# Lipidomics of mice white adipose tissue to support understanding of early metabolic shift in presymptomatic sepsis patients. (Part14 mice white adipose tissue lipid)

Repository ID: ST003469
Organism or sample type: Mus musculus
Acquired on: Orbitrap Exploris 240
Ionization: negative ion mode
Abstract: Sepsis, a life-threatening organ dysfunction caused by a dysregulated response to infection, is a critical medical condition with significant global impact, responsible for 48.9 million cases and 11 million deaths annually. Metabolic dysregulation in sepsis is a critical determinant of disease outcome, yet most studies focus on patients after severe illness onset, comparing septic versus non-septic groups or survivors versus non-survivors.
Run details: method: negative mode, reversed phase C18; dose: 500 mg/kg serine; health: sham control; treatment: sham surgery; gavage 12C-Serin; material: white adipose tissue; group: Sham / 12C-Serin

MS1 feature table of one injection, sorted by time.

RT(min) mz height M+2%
2.31 219.846 2.9e5 -
2.31 712.010 2.9e5 -
2.31 683.922 2.8e5 -
2.32 661.975 2.0e6 100
2.32 1127.171 3.3e5 -
2.34 1052.149 1.5e6 71
2.34 505.142 6.8e5 -
2.35 594.014 8.7e5 -
2.36 524.111 2.5e6 -
2.36 501.087 2.1e6 -
2.36 948.196 9.3e5 -
2.37 203.074 2.7e6 -
2.37 533.117 1.3e6 -
2.37 227.493 1.1e6 -
2.38 201.071 2.2e6 -
2.39 551.147 1.7e6 -
2.40 444.068 1.1e6 -
2.40 379.158 1.0e6 -
2.40 297.047 8.4e5 -
2.41 450.103 2.9e6 -
2.41 279.233 2.1e6 -
2.41 325.184 2.0e6 -
2.41 311.168 1.9e6 -
2.41 967.194 1.8e6 -
2.41 966.195 1.3e6 -
2.41 297.153 1.2e6 -
2.41 1133.222 1.1e6 106
2.41 464.154 9.6e5 -
2.42 731.065 2.4e6 49
2.42 1177.177 4.9e5 -
2.44 708.076 2.8e6 -
2.44 304.914 2.0e6 -
2.44 599.059 1.7e6 36
2.44 443.074 6.0e5 -
2.45 1345.205 2.1e6 61
2.45 734.097 1.9e6 -
2.45 1343.205 1.7e6 -
2.45 816.021 1.3e6 68
2.45 581.139 3.9e5 -
2.46 415.092 1.0e6 -
2.46 571.110 4.9e5 -
2.46 232.764 3.1e5 -
2.47 805.993 2.1e6 63
2.47 652.044 1.2e6 -
2.47 595.096 8.0e5 -
2.47 789.069 5.9e5 -
2.47 1022.156 3.7e5 -
2.48 642.015 1.8e6 62
2.48 680.057 1.6e6 34
2.48 631.986 1.2e6 99
2.48 795.964 9.4e5 101
2.48 788.068 7.2e5 -
2.49 635.981 4.2e5 -
2.49 623.955 3.4e5 -
2.50 585.981 1.9e6 88
2.50 598.007 1.7e6 19
2.50 579.083 9.7e5 -
2.50 589.976 5.7e5 -
2.52 547.092 1.5e6 27
2.52 566.017 8.6e5 64
2.52 555.988 5.3e5 88
2.53 576.046 5.1e5 19
2.53 801.119 2.7e5 -
2.54 777.997 4.4e5 94
2.54 759.073 4.1e5 -
2.54 788.026 2.7e5 53
2.57 729.995 8.7e5 70
2.57 700.021 8.0e5 67
2.57 710.049 6.6e5 -
2.57 681.096 5.6e5 32
2.57 740.024 4.2e5 47
2.57 774.039 3.6e5 87
2.57 713.072 2.8e5 20
2.58 719.966 4.5e5 90
2.59 755.115 2.8e5 -
2.61 607.923 4.4e5 43
2.61 640.037 2.7e5 64
2.62 625.984 2.6e6 65
2.62 615.955 2.2e6 92
2.62 636.013 1.1e6 32
2.62 619.950 6.6e5 -
2.62 579.060 4.2e5 44
2.62 605.926 3.6e5 -
2.64 547.092 1.1e6 24
2.64 566.017 7.0e5 55
2.64 210.950 5.5e5 -
2.64 555.988 4.2e5 88
2.64 576.046 3.0e5 -
2.67 680.057 1.3e6 37
2.67 673.027 8.6e5 -
2.70 206.973 2.1e6 -
2.70 785.093 1.3e6 -
2.70 805.993 8.7e5 87
2.70 795.964 6.8e5 100
2.70 787.068 5.8e5 66
2.70 833.073 4.9e5 52
2.70 734.095 4.8e5 37
2.70 707.076 3.8e5 88
2.70 841.969 3.3e5 106
2.75 219.845 6.0e5 -
